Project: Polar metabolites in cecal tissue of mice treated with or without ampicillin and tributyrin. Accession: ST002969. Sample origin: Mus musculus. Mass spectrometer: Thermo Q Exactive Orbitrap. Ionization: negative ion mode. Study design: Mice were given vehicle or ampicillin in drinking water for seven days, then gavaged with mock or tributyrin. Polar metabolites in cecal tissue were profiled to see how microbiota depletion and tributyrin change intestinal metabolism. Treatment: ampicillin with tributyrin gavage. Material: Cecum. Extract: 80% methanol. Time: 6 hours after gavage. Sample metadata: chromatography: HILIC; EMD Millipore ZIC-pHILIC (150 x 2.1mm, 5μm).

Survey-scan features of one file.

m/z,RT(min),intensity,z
72.968,0.17,1.6e5,-
163.063,0.20,1.1e5,-
91.030,0.24,3.0e5,-
133.052,0.24,2.3e5,-
131.036,0.24,1.5e5,-
60.978,0.24,1.2e5,-
146.072,0.24,6.7e4,-
135.068,0.24,6.5e4,-
198.079,0.24,6.3e4,-
72.970,0.27,1.8e5,-
60.979,0.27,6.2e4,-
171.068,0.30,1.3e5,-
173.083,0.30,1.1e5,-
144.057,0.30,7.3e4,-
172.063,0.30,6.9e4,-
116.025,0.30,5.7e4,-
61.008,0.40,1.8e5,-
72.974,0.43,1.9e5,-
61.008,0.53,1.7e5,-
66.010,0.53,1.2e5,-
61.008,0.63,1.5e5,-
114.936,0.66,1.0e5,-
60.931,0.66,5.7e4,-
61.008,0.70,1.7e5,-
60.977,0.76,1.9e5,-
72.977,0.80,1.9e5,-
60.979,0.80,7.6e4,-
61.008,0.83,1.9e5,-
105.046,0.90,1.1e5,-
93.010,0.90,9.6e4,-
72.980,0.93,1.8e5,-
60.978,0.93,1.6e5,-
66.010,0.96,2.4e5,-
69.009,0.96,1.6e5,-
116.934,0.96,5.7e4,-
92.026,0.99,5.4e5,-
91.030,0.99,5.2e5,-
121.052,0.99,4.6e5,-
120.057,0.99,4.5e5,-
133.052,0.99,4.5e5,-
130.041,0.99,3.5e5,-
118.041,0.99,3.2e5,-
131.036,0.99,3.2e5,-
159.068,0.99,2.8e5,-
147.068,0.99,2.8e5,-
163.063,0.99,2.6e5,-
136.052,0.99,2.6e5,-
157.052,0.99,2.5e5,-
148.052,0.99,2.4e5,-
122.036,0.99,2.2e5,-
107.025,0.99,2.2e5,-
186.079,0.99,2.2e5,-
171.068,0.99,2.1e5,-
108.057,0.99,2.0e5,-
124.052,0.99,2.0e5,-
95.025,0.99,1.8e5,-
96.057,0.99,1.6e5,-
134.072,0.99,1.6e5,-
138.067,0.99,1.6e5,-
108.020,0.99,1.6e5,-
172.063,0.99,1.5e5,-
90.010,0.99,1.5e5,-
81.046,0.99,1.4e5,-
146.072,0.99,1.3e5,-
149.047,0.99,1.3e5,-
135.068,0.99,1.3e5,-
173.083,0.99,1.3e5,-
213.089,0.99,1.3e5,-
198.079,0.99,1.3e5,-
175.062,0.99,1.2e5,-
144.057,0.99,1.2e5,-
162.067,0.99,1.1e5,-
116.025,0.99,1.1e5,-
177.078,0.99,1.0e5,-
162.079,0.99,9.8e4,-
189.078,0.99,9.4e4,-
104.026,0.99,8.7e4,-
94.041,0.99,8.4e4,-
225.089,0.99,7.6e4,-
121.041,0.99,7.6e4,-
160.063,0.99,7.3e4,-
158.047,0.99,7.3e4,-
119.061,0.99,7.1e4,-
109.052,0.99,7.0e4,-
210.079,0.99,6.8e4,-
135.031,0.99,6.5e4,-
190.073,0.99,6.3e4,-
160.052,0.99,6.2e4,-
150.031,0.99,5.9e4,-
127.051,0.99,5.7e4,-
67.030,0.99,5.7e4,-
187.062,0.99,5.7e4,-
61.008,1.03,1.7e5,-
60.977,1.06,1.7e5,-
60.978,1.13,1.6e5,-
61.009,1.13,1.2e5,-
61.008,1.19,1.7e5,-
72.982,1.19,1.6e5,-
161.083,1.19,5.8e4,-
98.036,1.23,7.9e4,-
